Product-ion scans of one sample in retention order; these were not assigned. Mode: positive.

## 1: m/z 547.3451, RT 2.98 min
top (> 50 %): m/z 529.278
high (15–50 %): m/z 184.062
mid (4–15 %): m/z 184.987 185.956
low (≤ 4 %): m/z 527.344 530.299

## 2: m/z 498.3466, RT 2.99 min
top (> 50 %): m/z 480.290
high (15–50 %): m/z 183.972
mid (4–15 %): m/z 185.050 186.023
low (≤ 4 %): m/z 437.298 478.342

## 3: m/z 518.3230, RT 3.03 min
top (> 50 %): m/z 459.200 500.253
high (15–50 %): m/z 184.072
low (≤ 4 %): m/z 146.956 363.277

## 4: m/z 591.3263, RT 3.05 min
top (> 50 %): m/z 532.206
high (15–50 %): m/z 531.229
mid (4–15 %): m/z 573.249 574.279
low (≤ 4 %): m/z 408.350 540.114

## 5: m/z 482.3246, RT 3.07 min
top (> 50 %): m/z 464.274
high (15–50 %): m/z 183.980
mid (4–15 %): m/z 341.350 465.102
low (≤ 4 %): m/z 170.095 313.303 421.192

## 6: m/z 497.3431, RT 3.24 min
top (> 50 %): m/z 479.311
high (15–50 %): m/z 184.007
mid (4–15 %): m/z 184.975

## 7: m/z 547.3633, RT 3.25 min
top (> 50 %): m/z 529.288
high (15–50 %): m/z 183.952
mid (4–15 %): m/z 184.982 186.080
low (≤ 4 %): m/z 527.415 530.320

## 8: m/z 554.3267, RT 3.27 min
top (> 50 %): m/z 536.276
high (15–50 %): m/z 170.046 385.185
mid (4–15 %): m/z 465.417
low (≤ 4 %): m/z 370.091 428.091 484.856 509.182 524.220 531.727

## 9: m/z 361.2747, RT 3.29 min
top (> 50 %): m/z 203.196 269.170
high (15–50 %): m/z 91.024 105.081 119.097 131.078 133.055 161.147 171.113 199.158 201.204 268.233 287.179
mid (4–15 %): m/z 93.049 107.058 117.005 121.118 129.097 135.066 143.117 145.052 147.066 149.150 157.092 159.065 173.138 175.144 185.035 187.165 189.126 213.120 227.195 241.184 259.285 271.249 343.279

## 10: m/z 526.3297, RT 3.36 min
top (> 50 %): m/z 180.946
high (15–50 %): m/z 124.901 269.137
mid (4–15 %): m/z 157.094 185.108 199.006 235.008 465.257 467.272 508.239 509.313
low (≤ 4 %): m/z 128.029 129.016 131.131 143.095 145.143 147.041 159.112 161.175 163.044 166.057 171.126 173.208 184.186 187.211 201.126 203.189 213.183 227.285 241.186 437.311 507.344

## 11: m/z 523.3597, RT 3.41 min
top (> 50 %): m/z 505.323
high (15–50 %): m/z 183.982
mid (4–15 %): m/z 184.962
low (≤ 4 %): m/z 186.038 503.455

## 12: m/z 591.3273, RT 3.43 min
top (> 50 %): m/z 532.206
high (15–50 %): m/z 573.129 574.330
mid (4–15 %): m/z 531.244 573.737
low (≤ 4 %): m/z 291.215 292.170 307.051 353.041 447.404

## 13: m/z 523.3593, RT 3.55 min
top (> 50 %): m/z 505.322
high (15–50 %): m/z 183.970
mid (4–15 %): m/z 184.979
low (≤ 4 %): m/z 124.965 504.567

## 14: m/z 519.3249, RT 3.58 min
top (> 50 %): m/z 460.204
high (15–50 %): m/z 459.202
mid (4–15 %): m/z 501.318
low (≤ 4 %): m/z 183.981 185.058 281.093

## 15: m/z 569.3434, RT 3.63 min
top (> 50 %): m/z 551.311
high (15–50 %): m/z 183.996 550.346
mid (4–15 %): m/z 184.986
low (≤ 4 %): m/z 509.246 510.190

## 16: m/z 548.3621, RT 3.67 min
top (> 50 %): m/z 530.310
high (15–50 %): m/z 183.977
mid (4–15 %): m/z 185.058 186.070 531.273
low (≤ 4 %): m/z 505.256 528.235

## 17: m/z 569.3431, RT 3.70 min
top (> 50 %): m/z 551.323
high (15–50 %): m/z 183.986 550.353
mid (4–15 %): m/z 184.986
low (≤ 4 %): m/z 509.263 510.208

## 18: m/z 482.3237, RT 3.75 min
top (> 50 %): m/z 464.172
high (15–50 %): m/z 341.279
mid (4–15 %): m/z 169.943 313.223 465.372
low (≤ 4 %): m/z 183.925 421.200 437.293

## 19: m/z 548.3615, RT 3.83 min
top (> 50 %): m/z 530.312
high (15–50 %): m/z 183.961
mid (4–15 %): m/z 185.004 185.990 487.254 505.226
low (≤ 4 %): m/z 528.343 531.232

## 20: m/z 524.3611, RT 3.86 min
top (> 50 %): m/z 506.333
high (15–50 %): m/z 183.989 463.195
mid (4–15 %): m/z 185.109 186.138 481.254
low (≤ 4 %): m/z 504.418

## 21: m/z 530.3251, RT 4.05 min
top (> 50 %): m/z 485.175 512.211
high (15–50 %): m/z 359.204 441.187
mid (4–15 %): m/z 169.940 291.163 292.304 336.159 361.308 403.188 404.165 471.252
low (≤ 4 %): m/z 131.092 133.079 165.065 175.046 177.033 191.126 209.103 212.147 221.116 235.110 248.166 273.254 315.151 316.291 318.191 335.186 389.218 469.712 484.470 486.342

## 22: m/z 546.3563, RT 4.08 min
top (> 50 %): m/z 528.329
high (15–50 %): m/z 183.999 527.347 529.219
low (≤ 4 %): m/z 184.966 486.238 487.241

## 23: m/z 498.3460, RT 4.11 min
top (> 50 %): m/z 480.313
high (15–50 %): m/z 183.990
mid (4–15 %): m/z 184.985 185.966 478.303

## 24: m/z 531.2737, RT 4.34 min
top (> 50 %): m/z 132.971 235.102 307.118 411.112
high (15–50 %): m/z 243.086 279.102 397.284
mid (4–15 %): m/z 157.043 199.155 205.156 220.148 237.199 247.118 261.165 513.264
low (≤ 4 %): m/z 119.024 150.918 156.134 171.133 175.175 183.086 186.929 211.112 217.045 229.152 245.189 258.750 277.007 295.105 317.189 442.388 471.081 475.361 485.265 486.448 514.139

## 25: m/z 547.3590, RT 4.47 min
top (> 50 %): m/z 529.314
high (15–50 %): m/z 183.971 488.239
mid (4–15 %): m/z 184.989 487.280
low (≤ 4 %): m/z 528.284 530.192

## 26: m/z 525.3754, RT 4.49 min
top (> 50 %): m/z 507.334
high (15–50 %): m/z 183.996
mid (4–15 %): m/z 185.013
low (≤ 4 %): m/z 506.316

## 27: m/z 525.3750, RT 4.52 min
top (> 50 %): m/z 507.341
high (15–50 %): m/z 183.967
mid (4–15 %): m/z 184.984
low (≤ 4 %): m/z 124.863 506.355

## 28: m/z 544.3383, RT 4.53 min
top (> 50 %): m/z 485.176 526.306
high (15–50 %): m/z 183.976

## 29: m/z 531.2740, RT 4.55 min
top (> 50 %): m/z 132.970 235.042 306.995 411.084
high (15–50 %): m/z 243.011 279.022 397.101
mid (4–15 %): m/z 151.047 157.043 171.139 205.089 216.977 220.153 229.137 237.119 261.007 513.215
low (≤ 4 %): m/z 119.063 135.046 159.118 183.168 187.081 199.097 211.171 245.041 247.085 253.130 277.168 295.112 441.241 442.237 463.233 471.316 472.365 485.123 487.191

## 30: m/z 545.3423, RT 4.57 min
top (> 50 %): m/z 486.248 527.341
high (15–50 %): m/z 184.006 485.211
mid (4–15 %): m/z 185.104
low (≤ 4 %): m/z 526.730

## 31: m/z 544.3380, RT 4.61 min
top (> 50 %): m/z 485.203
high (15–50 %): m/z 183.961 526.298

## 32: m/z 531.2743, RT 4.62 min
top (> 50 %): m/z 235.093 307.060 411.075
high (15–50 %): m/z 132.969 237.030 242.975 397.097
mid (4–15 %): m/z 151.070 157.074 199.139 205.120 217.064 220.021 261.093 277.056 279.088 295.074 513.349
low (≤ 4 %): m/z 119.066 129.008 131.028 159.063 171.059 181.003 187.120 211.101 215.186 229.152 245.145 247.090 251.201 253.130 395.127 441.280 442.288 463.242

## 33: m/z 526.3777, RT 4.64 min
top (> 50 %): m/z 508.344
high (15–50 %): m/z 184.012 465.213
mid (4–15 %): m/z 184.976 185.977 509.231
low (≤ 4 %): m/z 167.980 327.238 506.324 507.311

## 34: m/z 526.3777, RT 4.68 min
top (> 50 %): m/z 508.347
high (15–50 %): m/z 183.978 465.208
mid (4–15 %): m/z 185.051 185.991 506.382 509.278
low (≤ 4 %): m/z 507.343

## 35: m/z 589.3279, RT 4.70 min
top (> 50 %): m/z 531.183 571.226
high (15–50 %): m/z 553.232 572.189
mid (4–15 %): m/z 261.137 307.135 376.214 411.310 426.404 433.771 465.189 491.591 529.277 543.350 546.225 561.422
low (≤ 4 %): m/z 205.000 276.000 311.000 313.366 469.227 497.727 528.226 550.909 560.273

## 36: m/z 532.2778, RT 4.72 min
top (> 50 %): m/z 235.096 236.101 412.126 443.200
high (15–50 %): m/z 132.948 133.948 243.025 244.003 307.014 308.128 398.163 411.113 473.207
mid (4–15 %): m/z 120.055 157.123 199.059 220.169 221.058 237.104 238.188 260.979 262.145 279.055 280.159 295.152 319.117 397.118 469.347 514.248 515.297
low (≤ 4 %): m/z 151.007 187.077 245.142 278.132 361.257 461.375

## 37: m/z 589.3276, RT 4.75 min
top (> 50 %): m/z 531.137 571.262
high (15–50 %): m/z 259.307 529.349 557.523 570.234 572.168
mid (4–15 %): m/z 167.967 260.982 365.221 378.455 437.496 438.500 440.408 475.310 478.814 491.317 526.049 528.363 546.052 572.672 585.315
low (≤ 4 %): m/z 306.727 311.364 349.364 375.273 439.182 463.182 469.455 487.273 495.000 544.545

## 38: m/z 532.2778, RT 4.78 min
top (> 50 %): m/z 235.096 236.114 412.091 443.233
high (15–50 %): m/z 132.936 244.011 307.038 307.994 398.137 411.157 473.187
mid (4–15 %): m/z 134.076 157.111 199.209 221.079 237.200 238.178 243.070 261.167 262.071 278.899 280.114 319.233 361.287 397.182 469.346 514.413 515.336
low (≤ 4 %): m/z 120.024 150.997 159.105 200.017 205.114 220.108 295.035 513.861

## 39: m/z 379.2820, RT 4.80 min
top (> 50 %): m/z 287.160
high (15–50 %): m/z 269.237 361.185
mid (4–15 %): m/z 189.100 203.040 259.324 319.257 360.345
low (≤ 4 %): m/z 137.096 149.186 161.086 163.129 171.060 173.146 175.097 191.192 192.923 195.101 199.032 208.933 252.989 272.823 305.191 323.166

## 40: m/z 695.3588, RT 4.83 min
top (> 50 %): m/z 395.373 627.167 637.247 677.604
high (15–50 %): m/z 172.043 423.487 527.300 592.052 639.315 676.761 678.400 680.317
mid (4–15 %): m/z 437.054 465.364 466.869 482.455 506.273 539.273 540.091 555.091 572.410 577.418 587.227 609.818 637.780

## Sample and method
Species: Mus musculus
Acquired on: LTQ-FT Thermo Scientific
Study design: Lipid droplets were isolated from hepatocytes of mice that were fed normal chow, fasted, or fed a high-fat diet. Lipidomic profiles of triacylglycerols and phospholipids were compared to see how nutritional stress changes the lipid droplet lipidome.
Material: hepatocyte lipid droplets
Treatment: fed high-fat diet
Method: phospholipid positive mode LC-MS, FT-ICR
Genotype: wild type
Title: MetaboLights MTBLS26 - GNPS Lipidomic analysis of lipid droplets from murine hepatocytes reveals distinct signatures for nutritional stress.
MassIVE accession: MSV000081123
